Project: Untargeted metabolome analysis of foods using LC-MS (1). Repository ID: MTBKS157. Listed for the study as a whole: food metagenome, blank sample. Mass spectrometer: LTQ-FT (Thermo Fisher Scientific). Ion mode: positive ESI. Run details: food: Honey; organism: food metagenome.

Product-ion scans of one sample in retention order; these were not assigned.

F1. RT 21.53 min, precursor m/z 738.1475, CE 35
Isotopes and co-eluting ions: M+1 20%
# tall [>50%]
455.983, 486.090, 648.114, 702.584
# medium [15-50%]
293.207, 395.862, 468.429, 498.257, 522.975, 540.259, 558.117, 567.002, 647.177, 683.325, 689.267, 701.241, 719.089, 719.746

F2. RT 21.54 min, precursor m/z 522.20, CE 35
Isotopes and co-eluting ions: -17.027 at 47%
# tall [>50%]
486.485, 504.210
# medium [15-50%]
358.336, 360.148, 402.353, 411.981, 419.477, 435.239, 468.379, 495.168
# short [<15%]
230.102, 306.770, 342.832, 353.113, 396.378, 456.117, 478.388, 504.892

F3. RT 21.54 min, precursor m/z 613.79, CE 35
# tall [>50%]
443.261, 595.589, 596.311
# medium [15-50%]
362.349, 371.187, 412.750, 434.314, 450.519, 451.180, 452.345, 484.270, 504.535, 577.427, 596.926
# short [<15%]
300.184, 482.313, 524.375, 578.078

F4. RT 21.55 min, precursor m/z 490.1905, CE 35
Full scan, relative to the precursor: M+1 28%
# tall [>50%]
472.210
# short [<15%]
310.149, 328.190, 454.202

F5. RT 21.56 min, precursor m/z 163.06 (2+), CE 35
# tall [>50%]
116.973, 144.871
# medium [15-50%]
134.862
# short [<15%]
84.841, 96.846, 98.810, 102.829, 107.013, 114.896, 126.946

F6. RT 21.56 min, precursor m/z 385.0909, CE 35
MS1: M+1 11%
# tall [>50%]
295.005, 325.032, 349.117, 366.978
# medium [15-50%]
258.987, 277.038
# short [<15%]
265.060, 307.074, 319.122, 331.060, 337.060, 376.166

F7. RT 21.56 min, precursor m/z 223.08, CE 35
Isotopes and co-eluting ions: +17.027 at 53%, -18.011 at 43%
# tall [>50%]
176.968, 204.925
# medium [15-50%]
187.019
# short [<15%]
96.855, 110.963, 127.034, 136.942, 158.946, 163.047, 168.937, 192.922, 195.045, 201.994

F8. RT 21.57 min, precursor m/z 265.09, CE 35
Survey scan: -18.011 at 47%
# tall [>50%]
246.960
# medium [15-50%]
136.949, 219.083, 228.829
# short [<15%]
96.947, 115.080, 144.966, 168.979, 175.150, 187.103, 191.009, 201.013, 204.972, 211.050, 223.166, 237.136, 247.769, 255.886

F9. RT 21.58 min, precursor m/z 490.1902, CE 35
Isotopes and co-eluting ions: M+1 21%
# tall [>50%]
472.191
# short [<15%]
310.221, 328.077, 454.270

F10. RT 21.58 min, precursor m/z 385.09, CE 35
# tall [>50%]
295.027, 325.062, 367.052
# medium [15-50%]
276.957, 349.081
# short [<15%]
259.055, 264.989, 306.882, 331.017, 336.902

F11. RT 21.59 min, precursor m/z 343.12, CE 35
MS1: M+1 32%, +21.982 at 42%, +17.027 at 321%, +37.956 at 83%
# tall [>50%]
324.968
# medium [15-50%]
289.053, 307.015
# short [<15%]
157.051, 162.877, 180.982, 199.111, 229.132, 232.968, 252.986, 258.939, 264.946, 271.095, 277.114, 290.163, 296.690, 325.946, 333.709

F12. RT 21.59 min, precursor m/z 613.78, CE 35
# tall [>50%]
595.059
# medium [15-50%]
247.126, 354.926, 433.431, 484.336, 577.100, 596.208
# short [<15%]
431.167, 523.393

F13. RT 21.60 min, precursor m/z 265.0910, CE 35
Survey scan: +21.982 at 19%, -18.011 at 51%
# tall [>50%]
219.073, 229.084, 247.055
# medium [15-50%]
165.207
# short [<15%]
144.911, 152.978, 183.106, 186.851, 201.081, 202.883, 204.923, 221.196, 223.280, 235.039, 236.930, 256.317

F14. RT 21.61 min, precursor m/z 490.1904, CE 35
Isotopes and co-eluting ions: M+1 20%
# tall [>50%]
472.238
# short [<15%]
310.184, 328.212, 454.283

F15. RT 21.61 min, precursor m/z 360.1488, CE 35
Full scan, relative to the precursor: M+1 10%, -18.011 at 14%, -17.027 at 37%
# tall [>50%]
325.017
# medium [15-50%]
342.074
# short [<15%]
145.026, 162.929, 180.047, 258.831, 288.928, 324.369, 332.290, 342.859, 350.752

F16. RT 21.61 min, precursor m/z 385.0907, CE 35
# tall [>50%]
294.949, 325.065, 349.020, 367.125
# medium [15-50%]
259.002, 276.979
# short [<15%]
264.907, 288.922, 301.078, 307.060, 331.043, 336.948

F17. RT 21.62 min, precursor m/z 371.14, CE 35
# tall [>50%]
353.120
# medium [15-50%]
209.088, 281.192
# short [<15%]
191.980, 280.143, 287.283, 335.078, 336.164, 362.001

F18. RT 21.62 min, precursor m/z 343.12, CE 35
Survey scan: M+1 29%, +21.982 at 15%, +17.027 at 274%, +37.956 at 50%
# tall [>50%]
325.021
# medium [15-50%]
289.101, 306.884, 326.175
# short [<15%]
162.853, 169.147, 181.095, 199.011, 216.965, 228.976, 253.080, 259.048, 271.041, 272.135, 277.238, 290.060, 295.107, 315.135

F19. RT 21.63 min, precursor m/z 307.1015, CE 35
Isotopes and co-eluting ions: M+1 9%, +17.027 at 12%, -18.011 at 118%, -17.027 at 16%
# tall [>50%]
288.975
# medium [15-50%]
145.068, 260.985, 271.071
# short [<15%]
126.958, 175.089, 181.028, 199.147, 210.944, 229.058, 235.019, 240.891, 243.094, 253.093, 258.964, 278.348, 279.076, 289.971

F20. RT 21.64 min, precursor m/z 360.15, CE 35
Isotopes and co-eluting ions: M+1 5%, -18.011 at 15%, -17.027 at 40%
# tall [>50%]
325.062
# medium [15-50%]
342.050
# short [<15%]
144.948, 162.901, 179.991, 288.816, 306.925, 332.173, 342.961

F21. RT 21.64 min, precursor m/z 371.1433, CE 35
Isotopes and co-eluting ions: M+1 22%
# tall [>50%]
353.215
# medium [15-50%]
209.045, 281.168
# short [<15%]
192.028, 280.305, 290.141, 335.072, 335.986, 359.092, 361.985

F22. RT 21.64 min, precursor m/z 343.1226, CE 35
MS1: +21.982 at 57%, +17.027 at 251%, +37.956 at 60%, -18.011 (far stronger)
# tall [>50%]
325.004
# medium [15-50%]
271.047, 277.094, 307.165
# short [<15%]
126.853, 181.024, 198.991, 216.963, 240.956, 243.165, 253.095, 259.056, 283.057, 289.038, 289.979, 296.912, 299.110, 325.901

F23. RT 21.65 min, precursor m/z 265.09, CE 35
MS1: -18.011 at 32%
# tall [>50%]
247.066
# medium [15-50%]
219.077, 229.041, 237.118
# short [<15%]
103.039, 122.909, 136.868, 145.021, 153.094, 162.000, 186.938, 191.127, 193.061, 198.792, 201.035, 205.024, 223.085, 224.082

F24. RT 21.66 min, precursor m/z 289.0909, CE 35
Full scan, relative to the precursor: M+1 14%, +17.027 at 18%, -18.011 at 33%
# tall [>50%]
126.983, 271.146
# medium [15-50%]
208.023, 253.071, 280.031
# short [<15%]
162.820, 168.977, 181.134, 193.020, 199.099, 211.035, 222.955, 225.039, 235.158, 240.781, 243.072, 247.114, 261.125

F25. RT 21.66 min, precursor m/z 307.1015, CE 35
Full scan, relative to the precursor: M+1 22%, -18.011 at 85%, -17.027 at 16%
# tall [>50%]
288.975
# medium [15-50%]
144.895, 271.075
# short [<15%]
117.056, 127.037, 162.967, 199.082, 223.014, 229.052, 235.007, 241.020, 243.008, 253.078, 258.951, 261.034, 279.191, 290.034, 298.348

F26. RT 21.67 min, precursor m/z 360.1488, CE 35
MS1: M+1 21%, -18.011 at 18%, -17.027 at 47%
# tall [>50%]
325.026
# medium [15-50%]
342.079
# short [<15%]
162.869, 180.071, 288.916, 306.751, 314.171, 324.301, 332.367, 343.058

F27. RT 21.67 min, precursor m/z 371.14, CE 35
# tall [>50%]
281.127, 353.152
# medium [15-50%]
209.082
# short [<15%]
250.927, 280.254, 290.169, 325.196, 335.111, 354.171

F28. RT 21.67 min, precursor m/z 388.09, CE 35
# tall [>50%]
298.223, 370.299, 379.101
# short [<15%]
208.079, 250.131, 255.947, 268.091, 306.366, 342.220, 344.270, 351.368, 352.403, 358.051, 360.410, 367.013, 368.102, 376.452, 379.937

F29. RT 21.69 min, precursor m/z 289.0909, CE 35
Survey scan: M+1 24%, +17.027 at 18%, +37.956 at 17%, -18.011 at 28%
# tall [>50%]
271.016
# medium [15-50%]
127.032, 252.897, 280.033
# short [<15%]
144.968, 162.900, 168.970, 182.993, 199.091, 200.025, 207.175, 208.084, 210.989, 222.995, 224.956, 235.136, 241.034, 243.109

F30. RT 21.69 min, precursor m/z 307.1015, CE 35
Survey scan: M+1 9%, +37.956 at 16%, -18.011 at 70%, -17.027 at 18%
# tall [>50%]
288.987
# medium [15-50%]
144.969, 271.093
# short [<15%]
126.916, 163.070, 169.001, 174.943, 180.939, 211.065, 219.191, 229.115, 241.080, 245.191, 253.020, 259.028, 260.981, 278.977, 290.072

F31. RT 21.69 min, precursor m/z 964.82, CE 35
# tall [>50%]
653.144, 946.551
# medium [15-50%]
791.209

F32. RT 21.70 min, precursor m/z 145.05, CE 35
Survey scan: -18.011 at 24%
# tall [>50%]
126.877
# medium [15-50%]
98.880
# short [<15%]
84.930, 114.883

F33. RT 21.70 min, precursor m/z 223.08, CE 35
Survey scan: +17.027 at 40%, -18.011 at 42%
# tall [>50%]
176.902, 204.912
# medium [15-50%]
187.009
# short [<15%]
96.947, 127.009, 141.089, 148.910, 157.079, 158.963, 169.087, 180.867, 192.954, 195.130, 207.113

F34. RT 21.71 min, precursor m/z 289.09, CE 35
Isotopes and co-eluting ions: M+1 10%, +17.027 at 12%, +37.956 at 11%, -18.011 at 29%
# tall [>50%]
270.992
# medium [15-50%]
126.981, 222.861, 253.071, 280.197
# short [<15%]
116.877, 123.052, 145.046, 156.991, 162.799, 177.117, 184.902, 199.220, 199.890, 207.075, 241.063, 243.242, 261.235

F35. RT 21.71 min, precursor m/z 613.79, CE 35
# tall [>50%]
595.179, 596.257
# medium [15-50%]
443.412, 484.229, 523.560, 577.199
# short [<15%]
328.198, 355.030, 449.181, 466.888, 479.047, 486.429, 499.009, 549.069, 553.187, 559.494, 568.962, 578.257

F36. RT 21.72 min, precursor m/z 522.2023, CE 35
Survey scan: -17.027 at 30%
# tall [>50%]
504.316
# medium [15-50%]
494.937, 500.317
# short [<15%]
257.883, 358.288, 360.111, 376.266, 426.362, 429.879, 446.230, 451.307, 479.770, 485.818, 505.417

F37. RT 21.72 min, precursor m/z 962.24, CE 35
# tall [>50%]
600.200, 889.579

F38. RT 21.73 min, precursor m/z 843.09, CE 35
# tall [>50%]
413.790, 425.937, 646.246

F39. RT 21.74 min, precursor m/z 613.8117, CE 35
# tall [>50%]
434.374, 443.430, 492.846, 595.889
# medium [15-50%]
232.207, 355.374, 438.234, 451.128, 471.010, 530.434, 577.487
# short [<15%]
566.823, 576.855

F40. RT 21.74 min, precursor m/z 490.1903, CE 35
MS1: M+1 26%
# tall [>50%]
473.201
# medium [15-50%]
472.189
# short [<15%]
310.265, 311.186, 329.194, 455.170

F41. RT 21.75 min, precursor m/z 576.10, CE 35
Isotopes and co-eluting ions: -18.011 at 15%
# tall [>50%]
558.364
# medium [15-50%]
395.663, 396.395, 414.233, 455.431, 456.158, 486.164, 530.259, 557.505
# short [<15%]
286.034, 413.268, 430.316, 494.064, 495.326, 516.157, 522.284, 539.120, 555.605

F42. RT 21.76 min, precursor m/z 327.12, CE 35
# tall [>50%]
290.922, 309.120
# medium [15-50%]
250.899, 272.992, 292.017
# short [<15%]
151.999, 162.922, 164.920, 233.003, 254.900, 261.277, 267.010, 269.122, 270.107, 271.068, 281.208, 288.863, 317.996

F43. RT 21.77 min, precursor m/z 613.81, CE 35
# tall [>50%]
443.348, 595.552
# medium [15-50%]
438.429, 517.008, 601.671

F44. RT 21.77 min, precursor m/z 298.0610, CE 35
# tall [>50%]
208.027, 288.948
# medium [15-50%]
279.863
# short [<15%]
126.915, 144.854, 152.109, 162.876, 199.044, 262.034, 263.032, 270.156

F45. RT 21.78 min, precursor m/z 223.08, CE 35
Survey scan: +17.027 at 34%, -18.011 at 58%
# tall [>50%]
176.937, 204.942
# medium [15-50%]
186.908
# short [<15%]
96.991, 126.944, 144.845, 156.800, 159.020, 161.128, 162.985, 164.967, 169.057, 192.895, 195.160, 206.980

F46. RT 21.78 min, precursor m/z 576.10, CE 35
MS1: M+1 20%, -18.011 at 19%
# tall [>50%]
414.255, 455.927, 558.245
# medium [15-50%]
264.029, 339.230, 395.840, 415.124, 443.282, 486.255, 528.099, 540.193
# short [<15%]
235.967, 294.159, 432.808, 470.276

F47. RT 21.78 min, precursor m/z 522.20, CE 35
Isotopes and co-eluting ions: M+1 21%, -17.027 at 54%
# tall [>50%]
504.338
# medium [15-50%]
486.330, 508.482
# short [<15%]
198.211, 278.037, 295.129, 342.077, 353.051, 354.168, 360.276, 380.328, 431.975, 456.198, 469.083, 476.168, 479.839, 503.030, 505.266

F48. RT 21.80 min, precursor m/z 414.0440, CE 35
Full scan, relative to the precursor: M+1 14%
# tall [>50%]
324.043
# medium [15-50%]
294.112, 396.147
# short [<15%]
305.905, 332.910, 378.200

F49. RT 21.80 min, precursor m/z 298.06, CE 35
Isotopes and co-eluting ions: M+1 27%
# tall [>50%]
288.990
# medium [15-50%]
207.983, 279.962
# short [<15%]
144.965, 162.851, 199.144, 270.971

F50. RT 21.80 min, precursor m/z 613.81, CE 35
# tall [>50%]
443.222, 595.480
# medium [15-50%]
433.409, 470.910, 484.478, 568.624, 577.805, 596.365
# short [<15%]
380.246, 439.185, 451.666, 452.297, 465.942, 497.857, 509.948

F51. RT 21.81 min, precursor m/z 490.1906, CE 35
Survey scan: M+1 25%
# tall [>50%]
473.251
# short [<15%]
167.034, 311.303, 317.248, 353.249, 455.056

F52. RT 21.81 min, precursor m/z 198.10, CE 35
# tall [>50%]
179.945
# medium [15-50%]
162.871
# short [<15%]
180.888

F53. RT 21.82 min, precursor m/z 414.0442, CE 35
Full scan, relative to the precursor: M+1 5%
# tall [>50%]
324.057
# short [<15%]
236.161, 294.029, 353.929, 377.807, 396.216

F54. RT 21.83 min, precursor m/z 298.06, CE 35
# tall [>50%]
208.001, 288.993
# medium [15-50%]
280.018
# short [<15%]
127.105, 144.871, 162.927, 261.982

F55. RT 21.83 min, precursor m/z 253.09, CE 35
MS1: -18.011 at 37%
# tall [>50%]
216.911, 234.981
# medium [15-50%]
198.974, 207.006
# short [<15%]
96.914, 108.918, 127.003, 150.932, 153.006, 156.847, 162.820, 180.886, 189.052, 191.094, 193.042, 196.999, 225.167, 236.094

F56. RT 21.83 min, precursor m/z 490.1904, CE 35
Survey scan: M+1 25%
# tall [>50%]
473.313
# short [<15%]
311.232, 329.129, 455.200, 472.077

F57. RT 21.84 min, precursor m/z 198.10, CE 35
# tall [>50%]
179.956
# short [<15%]
97.050, 156.169, 180.927

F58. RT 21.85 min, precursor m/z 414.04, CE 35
# tall [>50%]
324.066
# medium [15-50%]
396.141
# short [<15%]
236.134, 294.020, 378.102, 395.271, 404.900

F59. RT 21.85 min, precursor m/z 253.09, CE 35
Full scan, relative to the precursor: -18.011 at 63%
# tall [>50%]
216.939, 234.953
# medium [15-50%]
207.017
# short [<15%]
96.945, 127.015, 162.925, 168.999, 175.140, 176.967, 185.960, 187.021, 188.990, 198.108, 199.001, 204.968, 223.065, 225.132, 235.994

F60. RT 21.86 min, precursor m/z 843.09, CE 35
# tall [>50%]
758.275, 797.463, 824.057, 825.796, 827.781
# medium [15-50%]
358.203, 501.338, 643.875, 806.946

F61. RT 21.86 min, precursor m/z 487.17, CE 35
# tall [>50%]
323.922, 325.119, 366.878, 468.490, 469.275
# medium [15-50%]
162.883, 305.277, 307.329, 380.834, 450.719
# short [<15%]
225.001, 245.077, 271.271, 289.051, 364.208, 397.310, 432.322, 459.542

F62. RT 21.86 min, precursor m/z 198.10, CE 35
# tall [>50%]
179.930
# medium [15-50%]
162.902
# short [<15%]
96.897, 121.071, 180.867

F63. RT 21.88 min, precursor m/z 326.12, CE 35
# tall [>50%]
289.928
# medium [15-50%]
269.230, 271.865, 290.984, 307.997
# short [<15%]
145.168, 145.917, 162.810, 163.891, 230.102, 236.153, 241.941, 248.231, 254.067, 259.835, 268.117, 273.047, 289.304

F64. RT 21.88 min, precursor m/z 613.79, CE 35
# tall [>50%]
432.891, 443.363, 577.114, 595.563, 596.318
# medium [15-50%]
361.394, 411.281, 442.663, 552.922, 578.579, 586.700
# short [<15%]
279.053, 309.210, 354.837, 356.302, 454.248, 542.126, 559.214

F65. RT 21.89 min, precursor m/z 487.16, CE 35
# tall [>50%]
308.699, 324.270, 366.192, 426.128, 469.096
# medium [15-50%]
325.018, 386.104, 453.288

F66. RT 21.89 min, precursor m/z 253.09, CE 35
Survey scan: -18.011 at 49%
# tall [>50%]
234.958
# medium [15-50%]
199.166, 207.020, 216.988
# short [<15%]
122.997, 127.047, 150.922, 152.864, 163.080, 178.886, 180.855, 189.002, 191.125, 193.116, 204.893, 223.051, 225.058, 235.864

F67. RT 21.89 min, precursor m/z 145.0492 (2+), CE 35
# tall [>50%]
126.921
# medium [15-50%]
98.984
# short [<15%]
84.932, 96.967, 114.928

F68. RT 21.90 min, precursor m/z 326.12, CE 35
# tall [>50%]
289.839
# medium [15-50%]
259.789, 271.967, 290.956, 308.075
# short [<15%]
144.870, 145.971, 162.800, 163.969, 226.145, 236.029, 254.068, 255.114, 269.304, 270.182, 273.034, 296.160, 309.117

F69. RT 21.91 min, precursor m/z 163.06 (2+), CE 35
# tall [>50%]
116.970, 144.950
# medium [15-50%]
126.939, 134.961
# short [<15%]
97.024, 99.028, 102.876, 106.871, 114.934, 143.461

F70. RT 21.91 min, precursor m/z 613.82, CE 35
# tall [>50%]
433.105, 443.111, 595.443, 596.359
# medium [15-50%]
355.153, 361.660, 396.174, 434.141, 480.405, 484.258, 529.297, 558.934, 560.124, 571.854, 577.234, 578.729, 586.407, 604.364

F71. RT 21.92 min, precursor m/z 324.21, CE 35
# tall [>50%]
268.138
# short [<15%]
288.277, 306.109, 306.923

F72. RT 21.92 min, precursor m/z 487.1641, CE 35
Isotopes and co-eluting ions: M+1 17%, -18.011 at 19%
# tall [>50%]
324.802, 469.126
# medium [15-50%]
307.252, 336.823, 450.078, 450.967, 468.335, 478.435
# short [<15%]
144.821, 171.192, 197.000, 259.013, 289.108, 309.004, 312.074, 439.046, 459.823, 475.009

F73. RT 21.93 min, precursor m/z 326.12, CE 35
# tall [>50%]
289.874
# medium [15-50%]
271.918, 289.228, 290.943, 308.025
# short [<15%]
144.906, 146.070, 162.864, 164.056, 236.063, 241.227, 244.038, 254.122, 269.274, 270.235, 273.150, 308.800, 317.232

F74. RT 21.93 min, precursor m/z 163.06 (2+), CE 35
# tall [>50%]
116.970, 144.840
# medium [15-50%]
126.890, 134.959
# short [<15%]
84.934, 96.831, 98.902, 102.788, 106.963, 114.841
